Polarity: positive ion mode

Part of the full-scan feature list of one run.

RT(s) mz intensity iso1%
398 309.277 8.3e3 -
398 586.324 6.7e3 -
398 548.609 6.4e3 -
398 525.823 5.3e3 -
399 253.629 1.1e4 -
399 632.321 6.8e3 30
399 463.209 5.4e3 -
399 285.674 4.3e3 -
399 450.295 1.3e4 20
399 463.215 5.5e3 -
399 490.287 9.9e3 -
399 810.570 7.1e3 -
399 255.945 4.6e3 -
400 736.481 7.5e3 39
400 375.248 6.0e3 -
400 594.307 1.3e4 29
400 510.585 2.3e4 -
400 786.598 9.6e3 -
400 316.632 5.9e3 -
400 617.314 4.6e3 -
400 215.093 4.5e3 -
401 473.262 7.0e3 -
401 492.343 4.8e3 -
401 766.535 7.8e3 43
401 506.809 5.6e3 -
402 125.086 5.1e3 -
402 350.325 2.5e4 20
402 151.096 6.8e3 -
402 723.512 4.5e3 31
402 305.270 2.3e4 18
402 349.293 1.4e4 -
402 461.234 7.3e3 -
402 372.273 6.4e3 23
403 371.271 2.8e4 24
403 461.228 7.6e3 -
403 484.285 5.9e3 -
403 522.230 5.7e3 -
403 502.763 5.1e3 -
403 504.269 4.8e3 -
403 464.814 3.2e4 39
403 465.537 2.0e4 -
403 441.207 1.4e4 21
403 565.256 9.8e3 26
403 293.610 7.8e3 -
403 244.146 6.9e3 -
403 778.530 5.7e3 40
403 443.248 1.7e4 -
403 678.477 1.3e4 36
403 806.563 8.6e3 44
403 809.585 8.5e3 -
403 228.229 8.2e3 -
403 426.354 6.9e3 -
403 475.297 6.5e3 47
403 781.554 4.7e3 -
403 632.212 4.4e3 -
403 465.920 4.0e3 -
404 483.288 3.1e4 50
404 725.554 2.1e4 38
404 520.233 1.1e4 46
404 965.562 7.3e3 52
404 648.433 6.8e3 -
404 244.645 4.5e3 -
404 394.360 5.1e3 -
404 477.290 4.6e3 74
404 587.234 4.2e3 -
404 474.294 1.0e4 -
404 447.218 5.9e3 -
404 234.040 4.5e3 -
404 261.130 4.1e3 -
405 634.450 1.4e4 36
405 494.356 1.3e4 21
405 272.656 8.3e3 -
405 490.260 5.0e3 -
406 604.408 6.1e3 38
406 590.425 1.6e4 32
406 234.037 4.2e3 -
407 406.264 5.3e3 -
407 349.273 2.0e4 21
407 546.398 1.4e4 31
407 184.002 6.7e3 -
407 134.116 5.4e3 -
407 485.234 5.6e3 -
407 264.640 5.4e3 -
407 551.351 4.7e3 31
407 229.139 4.2e3 -
408 110.008 1.2e4 -
408 512.303 1.1e4 24
408 112.977 1.0e4 -
408 534.388 6.3e3 -
408 151.034 4.0e3 -
408 405.265 1.9e4 -
408 142.977 1.9e4 -
408 494.316 6.6e3 -
408 560.382 5.2e3 36
408 229.142 4.4e3 -
408 413.272 4.2e3 -
408 143.996 1.1e4 -
409 536.370 2.1e4 -
409 502.371 7.2e3 29
409 128.018 6.2e3 -
409 255.942 6.2e3 -
409 406.260 5.4e3 -
409 463.304 5.1e3 -
409 239.966 5.1e3 28
409 360.360 1.2e4 27
409 533.386 9.9e3 -
409 496.336 4.6e3 -
410 125.082 6.7e3 -
410 419.275 5.7e3 28
410 375.247 5.2e3 20
410 722.513 4.9e3 48
410 428.584 5.6e3 -
410 474.296 3.1e4 21
410 245.635 2.3e4 26
410 450.354 9.8e3 25
411 452.530 2.1e4 -
411 447.216 1.2e4 21
411 574.385 8.2e3 38
411 280.297 6.3e3 26
411 516.356 5.6e3 -
411 759.569 6.5e3 -
411 496.371 8.0e3 -
412 494.359 1.6e4 24
412 313.272 7.6e3 24
412 523.232 5.5e3 -
412 507.268 5.4e3 -
412 520.273 1.5e4 23
412 477.231 1.1e4 -
412 809.590 8.9e3 -
413 261.140 9.4e3 -
413 505.305 8.5e3 -
413 482.546 5.9e3 -
413 261.137 9.7e3 -
413 343.291 5.8e3 -
414 631.326 6.3e3 28
414 524.602 3.2e4 6
414 562.326 1.0e4 27
414 240.099 7.0e3 -
414 487.280 5.6e3 -
414 608.321 1.9e4 33
414 184.072 1.6e4 -
414 323.637 8.0e3 35
414 282.673 6.5e3 -
414 290.665 6.3e3 -
414 364.251 5.0e3 -
415 312.362 1.1e4 -
415 400.378 5.8e3 27
415 255.942 5.2e3 -
416 472.359 5.1e3 -
416 229.139 4.6e3 -
416 450.290 6.7e3 -
416 428.334 5.7e3 -
416 234.037 5.1e3 -
416 399.770 8.7e3 -
417 217.104 6.8e3 -
417 371.264 1.3e4 42
417 239.966 4.4e3 -
417 423.768 4.1e3 -
417 478.328 1.7e4 -
417 115.963 8.4e3 -
417 301.073 4.8e3 -
418 225.911 1.0e4 16
418 309.203 6.5e3 -
418 185.114 5.4e3 -
418 413.269 5.0e3 -
418 149.081 4.9e3 -
418 158.027 2.4e4 -
418 480.403 9.9e3 34
418 215.092 5.4e3 -
418 151.035 4.1e3 -
418 400.271 4.1e3 44
418 398.760 4.0e3 -
418 125.085 7.6e3 -
418 343.286 6.8e3 -
418 605.548 4.8e3 -
419 229.142 4.5e3 -
419 564.259 4.4e3 33
419 548.296 7.7e3 29
419 508.338 5.5e3 -
419 282.635 6.6e3 -
420 804.550 2.2e4 41
420 830.562 2.1e4 41
420 752.520 1.6e4 42
420 778.536 1.3e4 41
420 448.289 1.0e4 -
420 441.189 7.4e3 -
420 867.538 7.4e3 47
420 234.040 5.4e3 -
420 700.487 4.4e3 -
420 399.217 2.5e4 19
420 780.550 2.5e4 36
420 572.369 1.6e4 -
420 518.255 1.5e4 -
420 754.532 1.1e4 37
420 828.543 7.6e3 44
420 583.264 7.1e3 -
420 588.256 6.5e3 -
420 403.229 5.5e3 -
420 279.612 5.3e3 -
420 620.191 5.0e3 -
